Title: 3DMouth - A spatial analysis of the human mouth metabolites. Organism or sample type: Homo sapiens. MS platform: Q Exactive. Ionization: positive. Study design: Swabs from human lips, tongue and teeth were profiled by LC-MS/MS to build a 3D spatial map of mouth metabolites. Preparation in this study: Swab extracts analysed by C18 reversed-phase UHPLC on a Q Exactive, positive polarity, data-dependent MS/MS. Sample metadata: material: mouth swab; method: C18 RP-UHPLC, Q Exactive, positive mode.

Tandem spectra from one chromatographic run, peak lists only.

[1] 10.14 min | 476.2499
+++ [33-100%]: 155.0704,433.2058 | ++ [8-33%]: 111.0454,173.0812,217.1071,389.1877,434.2086 | + [0-8%]: 83.0502,89.0603,112.0880,129.0562,156.0751,389.1424,411.9517

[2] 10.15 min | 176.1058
+++ [33-100%]: 82.0531,134.0713,135.0791,176.1057 | ++ [8-33%]: 93.0452,94.0530,95.0608,108.0685,136.0856,161.0820 | + [0-8%]: 120.0557,136.0741,137.0820,153.0895

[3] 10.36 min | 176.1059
+++ [33-100%]: 82.0531,134.0713,135.0791,176.1057 | ++ [8-33%]: 94.0530,95.0608,108.0685,136.0850,161.0820 | + [0-8%]: 93.0452,120.0558,136.0740,137.0819,153.0895

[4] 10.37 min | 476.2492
+++ [33-100%]: 155.0703,433.2066 | ++ [8-33%]: 111.0457,173.0811,217.1105,389.1874,434.2105 | + [0-8%]: 83.0502,90.9781,156.0754,261.1362,352.1172,390.1895,435.2130

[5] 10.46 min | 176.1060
+++ [33-100%]: 82.0531,134.0712,135.0790,176.1056 | ++ [8-33%]: 94.0530,95.0608,108.0684,136.0854,161.0819 | + [0-8%]: 93.0452,120.0557,136.0740,137.0820,153.0894

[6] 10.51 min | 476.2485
+++ [33-100%]: 155.0703,433.2071 | ++ [8-33%]: 111.0456,173.0833,217.1110,389.1867,434.2122 | + [0-8%]: 110.0722,112.0883,129.0563,156.0758,345.1622

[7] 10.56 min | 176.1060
+++ [33-100%]: 82.0531,134.0713,135.0791,176.1057 | ++ [8-33%]: 94.0530,95.0608,108.0685,136.0854,161.0820 | + [0-8%]: 93.0452,120.0558,136.0741,137.0820,153.0895

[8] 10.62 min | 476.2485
+++ [33-100%]: 155.0702,433.2061 | ++ [8-33%]: 111.0458,173.0809,217.1070,389.1873,434.2091 | + [0-8%]: 83.0506,85.0772,90.9781,127.0768,129.0562,156.0753,261.1368

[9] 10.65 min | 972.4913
+++ [33-100%]: 103.0757 | ++ [8-33%]: 89.0602,147.1036 | + [0-8%]: 91.0588,95.0174,104.0791,117.0922,133.0876,147.0473,167.0577,225.0427,227.0251,299.0657,495.2856

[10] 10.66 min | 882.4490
+++ [33-100%]: 103.0757 | ++ [8-33%]: 89.0602,147.1015 | + [0-8%]: 87.0456,91.0578,95.0163,104.0804,133.0861,145.0695,147.0473,191.0756,225.0464,285.0142,299.0622

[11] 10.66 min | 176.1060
+++ [33-100%]: 82.0531,134.0713,135.0791,176.1057 | ++ [8-33%]: 94.0530,95.0608,108.0685,136.0854,161.0820 | + [0-8%]: 93.0452,120.0558,136.0741,137.0820,153.0895

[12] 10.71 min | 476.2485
+++ [33-100%]: 155.0724,433.2062 | ++ [8-33%]: 111.0458,173.0809,217.1106,389.1879,434.2182 | + [0-8%]: 83.0506,83.0865,129.0554,156.0753,261.1346,345.1624,436.6726

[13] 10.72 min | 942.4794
+++ [33-100%]: 103.0757 | ++ [8-33%]: 89.0603,147.1015,309.2788 | + [0-8%]: 87.0454,91.0588,95.0164,104.0802,133.0878,147.0477,225.0467,299.0659,310.2875,451.2566

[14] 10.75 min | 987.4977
+++ [33-100%]: 103.0758 | ++ [8-33%]: 147.1017 | + [0-8%]: 87.0456,89.0611,95.0174,104.0794,133.0876,147.0473,225.0462,299.0662,407.2325,451.2607,495.2841,987.5107

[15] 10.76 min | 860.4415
+++ [33-100%]: 103.0758 | ++ [8-33%]: 89.0612,147.1036 | + [0-8%]: 87.0453,91.0585,95.0173,104.0804,117.0922,133.0877,147.0491,225.0448,319.1785,363.2065,447.3529

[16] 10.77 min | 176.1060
+++ [33-100%]: 82.0531,134.0713,135.0791,176.1057 | ++ [8-33%]: 94.0530,95.0608,108.0685,136.0741,136.0859,161.0820 | + [0-8%]: 93.0452,120.0558,137.0820,153.0895

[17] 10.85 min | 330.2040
+++ [33-100%]: 124.0871,165.1134,207.1239 | ++ [8-33%]: 83.0619,148.0870,166.0977,166.1175,196.0207,208.1274,230.1402 | + [0-8%]: 125.0727,125.0907

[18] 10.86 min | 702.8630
+++ [33-100%]: 90.9771,158.9641,226.9514 | ++ [8-33%]: 103.0757,294.9396,362.9264 | + [0-8%]: 227.9585,255.2318,309.2836,430.9217

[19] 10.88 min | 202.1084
+++ [33-100%]: 114.9564,132.9685,161.0821,178.9593,202.1115 | ++ [8-33%]: 116.9534,120.0573,134.9637,135.0681,162.0909,162.9095,175.1003,179.0953,180.9576

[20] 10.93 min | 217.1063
+++ [33-100%]: 111.0443,153.9391,155.0702,173.0807,217.1095 | ++ [8-33%]: 83.0497,101.0601,129.0547,135.9282,156.0757,171.9473 | + [0-8%]: 89.0602,174.0868,199.0964

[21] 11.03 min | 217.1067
+++ [33-100%]: 111.0443,155.0702,173.0808,217.1098 | ++ [8-33%]: 83.0496,101.0602,113.9639,129.0547,131.9759,156.0740,199.0967 | + [0-8%]: 89.0602,153.9393,155.9747

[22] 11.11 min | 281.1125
+++ [33-100%]: 84.9603,89.0602,107.0719,208.8836,219.0764,231.8993,234.9608,236.8784,237.0869,259.8944 | ++ [8-33%]: 193.0972,216.9504,220.0796,241.8837

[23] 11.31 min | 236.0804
+++ [33-100%]: 213.9223,236.0802 | ++ [8-33%]: 113.9639,155.0702,163.0302,169.9329,183.9121,201.9227,203.9385,219.9334,231.9327 | + [0-8%]: 84.9611,214.0892,214.9270

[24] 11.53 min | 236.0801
+++ [33-100%]: 213.9225 | ++ [8-33%]: 155.0703,169.9327,183.9124,201.9257,203.9382,214.9269,219.9335,231.9331 | + [0-8%]: 87.0454,163.0276,173.0837,185.9307,214.0858

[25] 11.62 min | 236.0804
+++ [33-100%]: 213.9225 | ++ [8-33%]: 155.0702,169.9327,183.9121,201.9226,203.9384,219.9365,231.9332,236.0843 | + [0-8%]: 111.0454,163.0275,185.9302,214.0887,214.9265

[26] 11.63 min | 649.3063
+++ [33-100%]: 155.0703 | ++ [8-33%]: 111.0452,173.0832,217.1099 | + [0-8%]: 156.0747,331.0136,369.3626

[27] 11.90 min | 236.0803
+++ [33-100%]: 213.9224 | ++ [8-33%]: 155.0704,163.0279,169.9328,183.9149,201.9225,203.9414,219.9369,231.9329,236.0802 | + [0-8%]: 84.9611,185.9303,214.0860,214.9269

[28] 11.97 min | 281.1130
+++ [33-100%]: 89.0612,219.0763,237.0869 | ++ [8-33%]: 107.0719,175.0524,193.1003,220.0831,253.8858 | + [0-8%]: 84.9608,87.0450,147.0568,231.9019,259.8974,272.7995

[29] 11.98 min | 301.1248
+++ [33-100%]: 301.1249 | ++ [8-33%]: 254.8512 | + [0-8%]: 84.9609,107.0238,109.0386,113.9649,219.8804,251.8882,278.8995

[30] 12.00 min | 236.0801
+++ [33-100%]: 213.9224 | ++ [8-33%]: 155.0703,163.0277,169.9326,183.9122,201.9226,203.9383,219.9333,231.9328 | + [0-8%]: 84.9611,185.9305,193.0997,214.0890,214.9234
